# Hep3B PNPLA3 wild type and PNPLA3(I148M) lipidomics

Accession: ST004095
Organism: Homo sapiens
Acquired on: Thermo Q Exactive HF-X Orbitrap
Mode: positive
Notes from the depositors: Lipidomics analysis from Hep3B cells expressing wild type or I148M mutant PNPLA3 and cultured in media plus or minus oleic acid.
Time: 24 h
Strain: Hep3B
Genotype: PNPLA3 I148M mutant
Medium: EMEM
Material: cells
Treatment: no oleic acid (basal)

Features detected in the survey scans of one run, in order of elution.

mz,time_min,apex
702.5061,8.95,7.4e6
697.5249,8.95,6.7e6
900.5590,8.95,4.8e6
623.5030,8.95,4.4e6
843.5140,8.95,3.7e6
750.5635,8.95,2.9e6
722.5328,8.95,2.4e6
878.5691,8.95,2.4e6
883.5327,8.95,1.6e6
803.5212,8.95,1.4e6
782.5429,8.95,9.3e5
905.5149,8.95,8.4e5
712.4902,8.98,8.2e5
782.4964,8.99,3.2e6
352.2454,9.04,6.6e5
764.5437,9.08,4.2e6
311.2577,9.08,2.9e6
747.5166,9.08,1.6e6
639.5816,9.10,1.1e6
674.6191,9.10,7.0e5
657.5921,9.12,4.3e6
808.5123,9.12,1.1e6
769.4989,9.12,9.9e5
800.5191,9.13,3.4e6
679.5766,9.13,1.1e6
888.5594,9.13,1.0e6
611.5030,9.13,6.9e5
679.5656,9.16,7.8e5
690.5057,9.17,3.6e6
678.4372,9.17,2.2e6
1153.7189,9.17,1.8e6
717.4667,9.17,1.2e6
1356.0059,9.17,1.2e6
768.4761,9.17,1.2e6
772.5480,9.17,8.7e5
836.4625,9.19,6.9e5
673.3683,9.21,1.4e6
683.7043,9.21,1.3e6
814.5578,9.21,9.6e5
682.5187,9.21,9.1e5
696.1586,9.21,8.6e5
707.0239,9.21,7.9e5
1379.0599,9.21,6.8e5
684.7182,9.21,6.2e5
716.4626,9.22,3.0e6
748.5521,9.22,2.7e6
864.5737,9.22,9.9e5
683.6085,9.23,2.3e6
691.5099,9.23,1.4e6
739.5139,9.23,1.3e6
758.4715,9.23,1.0e6
762.4612,9.23,6.6e5
750.5632,9.25,4.0e6
824.5790,9.25,1.7e6
595.4719,9.25,1.4e6
1413.9909,9.25,6.7e5
712.0149,9.25,6.0e5
800.5781,9.26,1.2e6
826.5350,9.30,4.2e6
659.5124,9.31,1.1e6
636.4588,9.31,1.0e6
788.5179,9.31,8.8e5
637.6241,9.31,8.5e5
822.5663,9.31,6.7e5
1440.0050,9.31,6.0e5
749.5569,9.32,1.2e6
634.4795,9.34,2.4e6
699.0874,9.34,2.2e6
710.0216,9.34,2.1e6
1382.0211,9.34,1.3e6
1010.6617,9.34,9.3e5
862.4776,9.34,7.9e5
828.5417,9.34,6.9e5
794.4918,9.36,1.5e6
768.5434,9.36,1.3e6
1430.0191,9.36,7.7e5
723.9951,9.36,7.0e5
663.6396,9.36,6.1e5
742.4770,9.37,3.9e6
840.5725,9.37,1.1e6
727.0066,9.37,9.8e5
1408.0365,9.38,2.5e6
700.0787,9.38,9.2e5
710.5296,9.38,7.2e5
788.4749,9.38,7.1e5
704.4490,9.40,3.3e6
717.5255,9.40,1.6e6
704.8643,9.40,7.5e5
883.5328,9.41,4.3e6
784.4874,9.41,2.6e6
704.4652,9.41,2.3e6
816.5733,9.41,1.0e6
704.1840,9.41,8.4e5
621.4865,9.43,2.7e6
1466.0208,9.43,2.6e6
337.2733,9.43,1.4e6
905.5157,9.43,1.4e6
812.5224,9.43,1.3e6
791.5610,9.43,9.8e5
795.5567,9.43,7.5e5
